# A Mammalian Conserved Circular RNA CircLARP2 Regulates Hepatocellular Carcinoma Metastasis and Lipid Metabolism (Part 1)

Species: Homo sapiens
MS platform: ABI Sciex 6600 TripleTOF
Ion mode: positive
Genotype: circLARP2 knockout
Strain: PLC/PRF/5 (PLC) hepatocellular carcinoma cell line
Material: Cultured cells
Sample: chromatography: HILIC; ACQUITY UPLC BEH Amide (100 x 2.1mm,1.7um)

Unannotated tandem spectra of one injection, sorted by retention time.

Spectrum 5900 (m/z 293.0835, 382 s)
strong (>30%): 70.0600 84.0420 102.0558 116.0692 119.9972 174.0178 203.0443 205.9742

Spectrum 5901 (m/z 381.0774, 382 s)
strong (>30%): 164.9971 168.0162 179.9945 182.0155 210.0234 236.9965 247.0388 256.0648 263.0717 264.0687

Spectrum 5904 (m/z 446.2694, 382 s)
strong (>30%): 333.1996 446.2648
medium (5-30%): 104.1102 211.1123 211.1266 219.1294 228.1590 240.1022 292.1601 298.1496

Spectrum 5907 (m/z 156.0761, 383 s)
strong (>30%): 83.0619 93.0451 110.0748
medium (5-30%): 56.0521 68.0527 81.0482 82.0558 95.0634
weak (<5%): 66.0346 111.0618

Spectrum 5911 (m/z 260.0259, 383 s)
strong (>30%): 104.1031 105.1134 124.9343 198.9781
medium (5-30%): 86.0936 86.0988 106.1055 125.0034 167.9780 186.0780

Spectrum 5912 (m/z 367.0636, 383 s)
strong (>30%): 168.0071
medium (5-30%): 138.9828 140.9995 165.9896 170.0240 262.0675 277.0743 321.0766 323.0765
weak (<5%): 70.0647

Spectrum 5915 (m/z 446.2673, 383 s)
strong (>30%): 211.1205 211.1348 219.1377 228.1377 292.1457 298.1472 298.1690 333.1920 411.2507
medium (5-30%): 104.1059

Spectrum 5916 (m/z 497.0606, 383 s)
strong (>30%): 260.0264
medium (5-30%): 167.9743 198.9741 198.9840 436.0000 436.0205 497.0626
weak (<5%): 104.1002 185.9879 216.9838

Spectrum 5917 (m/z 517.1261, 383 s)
strong (>30%): 221.0202 280.0905
medium (5-30%): 104.1059
weak (<5%): 260.0287 517.1206

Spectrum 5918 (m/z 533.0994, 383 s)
strong (>30%): 104.1045 280.0999 296.0714
medium (5-30%): 221.0139 236.9900 237.0094 288.8979 288.9193 431.8258 431.8609

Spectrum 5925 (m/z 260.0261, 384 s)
strong (>30%): 104.1059 124.9328 167.9780 198.9801
medium (5-30%): 62.9830 84.0832 86.0923 105.1106 106.1099 127.0067

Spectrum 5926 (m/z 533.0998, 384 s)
strong (>30%): 104.1031 280.0929 296.0642
medium (5-30%): 221.0076 221.0265 221.0411 236.9943
weak (<5%): 86.0949 279.2305 295.1316

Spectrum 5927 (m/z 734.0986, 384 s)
strong (>30%): 497.0626 734.1050
weak (<5%): 260.0333 436.0000 550.9507 673.0467 673.0685 673.1014 731.8034

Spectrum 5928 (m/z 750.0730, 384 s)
strong (>30%): 750.0753
medium (5-30%): 276.0088 497.0501 497.0752 513.0353
weak (<5%): 260.0355 688.9984 689.0242 734.0974 734.1279

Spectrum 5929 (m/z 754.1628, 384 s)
strong (>30%): 280.0952 754.1603
medium (5-30%): 104.1074 221.0160 517.1207 517.1334 750.0406
weak (<5%): 497.0376 497.0720 750.0638

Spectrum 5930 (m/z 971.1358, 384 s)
strong (>30%): 971.1362
weak (<5%): 497.0595 734.1013

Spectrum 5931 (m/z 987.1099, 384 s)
strong (>30%): 987.1107
weak (<5%): 497.0752 513.0416 513.0607 734.1050 734.1355 742.8996 750.0676 971.0924 971.1318

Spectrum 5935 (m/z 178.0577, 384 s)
strong (>30%): 91.0538 132.0523 133.0327

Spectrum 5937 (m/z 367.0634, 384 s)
strong (>30%): 168.0016
medium (5-30%): 150.9817 165.9951 166.9923 202.0484 235.0471 235.0664 250.0651 262.0676 262.0789

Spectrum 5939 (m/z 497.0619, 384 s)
strong (>30%): 260.0265
medium (5-30%): 167.9798 198.9722 436.0118 497.0689
weak (<5%): 242.0244

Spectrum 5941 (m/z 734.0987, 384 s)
strong (>30%): 497.0658 734.1050
weak (<5%): 260.0265 436.0235 519.2607 673.0613 673.0868

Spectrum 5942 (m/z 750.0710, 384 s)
strong (>30%): 750.0792
medium (5-30%): 276.0017 497.0658 513.0258
weak (<5%): 214.9559 260.0310 260.0423 689.0058 689.0316 734.0822

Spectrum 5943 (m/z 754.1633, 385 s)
strong (>30%): 280.0882 517.1238
medium (5-30%): 104.1059 221.0202 497.0595
weak (<5%): 221.0348 436.0030 525.0823 750.0599 750.0869

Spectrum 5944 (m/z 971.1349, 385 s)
strong (>30%): 971.1406
weak (<5%): 497.0846 734.0974

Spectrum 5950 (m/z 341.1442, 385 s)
strong (>30%): 192.0812 209.1017 234.0783
medium (5-30%): 100.0217 193.0484 193.0718 276.0948 306.0971 306.1241 324.1177

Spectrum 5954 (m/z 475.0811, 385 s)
strong (>30%): 260.0285
medium (5-30%): 167.9833 198.9819
weak (<5%): 242.0198 260.1554 329.2252 400.2819

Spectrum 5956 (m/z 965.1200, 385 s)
strong (>30%): 965.1145
medium (5-30%): 750.0668
weak (<5%): 566.8994 566.9296 627.9798 904.0437 904.0563 904.0859 904.1282 962.1570

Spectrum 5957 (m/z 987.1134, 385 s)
strong (>30%): 987.1185
weak (<5%): 513.0507 734.1119 750.0938 984.0436

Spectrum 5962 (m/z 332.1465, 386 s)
strong (>30%): 104.1087
medium (5-30%): 60.0819 75.0420 86.0948 125.0033 166.0727 184.0705 332.1460
weak (<5%): 60.0776 184.0839

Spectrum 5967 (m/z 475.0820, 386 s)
strong (>30%): 260.0262
medium (5-30%): 167.9742 198.9719
weak (<5%): 129.0976 185.9916 216.1357 216.1440 238.0444 242.0220 400.2622
